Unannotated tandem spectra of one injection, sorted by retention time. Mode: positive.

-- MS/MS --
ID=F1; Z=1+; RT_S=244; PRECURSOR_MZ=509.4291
'491.2831': 63
'478.2901': 289
'356.1782': 999
'154.1133': 281
'122.9620': 26

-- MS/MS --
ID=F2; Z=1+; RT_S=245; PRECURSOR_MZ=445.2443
'429.0484': 136
'427.3762': 999
'417.1939': 34
'413.2520': 40
'409.2620': 359
'408.3195': 71
'399.1206': 86
'391.2600': 84
'387.2777': 51
'386.1397': 39
'385.1265': 184
'375.0751': 27
'371.4446': 32
'362.9136': 61
'361.1228': 49
'349.2716': 33
'333.0539': 46
'328.7964': 40
'325.1276': 68
'321.2747': 46
'315.1602': 69
'313.2630': 30
'312.1022': 25
'309.1042': 24
'305.1828': 36
'301.1582': 35
'267.3365': 26
'235.0151': 92
'196.9210': 33
'165.1732': 63
'155.0319': 45
'147.9432': 54
'119.9644': 23

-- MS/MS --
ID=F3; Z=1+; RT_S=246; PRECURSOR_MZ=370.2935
'339.3075': 131
'217.1964': 74
'199.1486': 190
'154.0582': 424
'149.1793': 25
'123.0467': 999
'98.1162': 89
'95.0524': 45

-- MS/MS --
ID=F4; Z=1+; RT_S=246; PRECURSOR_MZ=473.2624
'456.0950': 168
'455.2847': 999
'443.3150': 40
'441.3374': 36
'440.2142': 52
'437.2954': 962
'427.3416': 78
'419.3802': 110
'416.3427': 76
'415.1588': 87
'413.1919': 180
'410.1989': 39
'409.2578': 146
'379.2786': 69
'377.2668': 138
'375.3733': 35
'369.2187': 34
'365.1190': 76
'363.4087': 127
'357.3423': 114
'355.1644': 59
'343.2905': 53
'335.2488': 67
'333.3548': 45
'329.2489': 60
'327.1916': 38
'308.0221': 32
'270.2563': 51
'267.2663': 89
'263.2530': 56
'257.0945': 63
'239.1307': 31
'234.8533': 56
'196.9398': 42
'133.1716': 48
'118.0605': 60

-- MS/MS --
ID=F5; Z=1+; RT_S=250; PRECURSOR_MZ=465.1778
'433.0943': 999
'409.0527': 438
'387.1293': 680
'377.0097': 33
'331.0789': 48

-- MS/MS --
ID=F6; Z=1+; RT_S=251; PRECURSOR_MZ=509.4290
'491.3762': 94
'478.3522': 320
'465.0693': 25
'357.3974': 25
'356.2829': 999
'154.0996': 316
'123.1028': 25

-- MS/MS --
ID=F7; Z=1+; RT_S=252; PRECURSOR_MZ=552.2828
'465.1789': 812
'433.1523': 999
'409.1169': 312
'387.1923': 790
'377.0897': 237
'331.1305': 523
'295.2893': 43
'233.0755': 61
'222.9285': 38
'133.8958': 45
'111.9820': 50

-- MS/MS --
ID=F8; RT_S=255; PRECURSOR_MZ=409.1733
'409.1740': 999
'391.1063': 10
'377.0905': 231
'347.0800': 6
'331.1296': 242
'321.0282': 11
'313.1193': 39
'275.0677': 7
'231.0783': 6
'175.0151': 11
'147.0204': 8
'117.0096': 14

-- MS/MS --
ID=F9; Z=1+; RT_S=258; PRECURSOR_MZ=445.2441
'429.0693': 56
'428.2675': 75
'427.2850': 999
'409.3645': 231
'401.3636': 84
'399.3818': 22
'391.2589': 33
'388.7007': 32
'387.1004': 39
'385.1058': 44
'383.2816': 37
'381.1697': 98
'372.9310': 63
'372.1280': 28
'371.2470': 29
'363.1172': 28
'345.1763': 32
'333.0149': 28
'325.0868': 24
'315.2035': 26
'289.1640': 86
'264.1274': 40
'261.0450': 29
'253.0829': 57
'233.1460': 82
'207.1039': 30
'181.1221': 21

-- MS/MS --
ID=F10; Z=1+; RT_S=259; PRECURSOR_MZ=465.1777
'433.1287': 999
'409.0515': 416
'387.1440': 693
'377.0505': 29
'331.1320': 52

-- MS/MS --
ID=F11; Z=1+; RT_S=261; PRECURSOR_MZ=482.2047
'465.0260': 89
'443.2399': 66
'400.7280': 66
'342.2640': 183
'339.2504': 688
'316.1023': 64
'294.0759': 70
'232.8387': 69
'203.0067': 115
'140.1430': 999
'104.1380': 62

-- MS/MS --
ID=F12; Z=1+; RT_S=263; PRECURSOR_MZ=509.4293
'509.4275': 999
'491.2971': 62
'479.4052': 14
'478.4111': 197
'473.4108': 14
'465.1981': 35
'453.2136': 35
'357.2392': 31
'356.3098': 678
'154.0923': 196
'123.0804': 18

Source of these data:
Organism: Homo sapiens
Acquired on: LTQ Velos ETD
Run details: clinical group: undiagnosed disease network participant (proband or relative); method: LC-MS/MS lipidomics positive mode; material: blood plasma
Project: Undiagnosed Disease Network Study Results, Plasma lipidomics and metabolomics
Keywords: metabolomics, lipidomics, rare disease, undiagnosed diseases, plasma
